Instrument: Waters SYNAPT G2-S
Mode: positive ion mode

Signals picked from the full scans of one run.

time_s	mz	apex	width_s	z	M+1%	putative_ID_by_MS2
860	760.579	3.8e2	13	-	-
860	111.092	3.7e2	25	-	-
862	785.473	1.0e3	28	-	-
862	963.793	6.6e2	78	-	-
862	955.758	4.7e2	44	-	-
862	301.286	4.4e2	25	-	-
862	870.722	3.8e2	9	-	-
862	619.530	3.7e2	15	-	-
864	771.609	1.0e3	42	-	-
864	880.502	5.5e2	48	-	-
864	930.749	5.3e2	29	-	-
864	912.741	3.9e2	17	-	-
867	688.156	1.8e3	44	-	-
867	944.701	5.5e2	80	1	78
867	710.138	5.0e2	29	-	-
869	339.228	1.2e3	9	-	-
869	325.213	7.2e2	21	-	-
869	365.105	5.9e2	11	-	-
869	925.700	4.7e2	48	-	-
871	1034.384	4.6e3	10	-	-
871	98.976	3.1e3	13	-	-
871	517.696	3.0e3	8	2	46
873	836.147	2.6e3	12	-	-	C25H41N7O17P3S+
875	768.123	3.7e4	9	1	24	C21H37N7O16P3S+
875	790.103	6.6e3	9	-	-
875	428.037	5.3e3	11	-	-	C10H16N5O10P2+
875	384.565	4.4e3	11	-	-
875	261.127	2.5e3	6	-	-
875	159.059	1.9e3	6	-	-
875	136.062	1.3e3	8	-	-
875	341.094	9.8e2	15	-	-
877	759.230	5.0e3	7	-	-
877	380.119	4.6e3	8	-	-
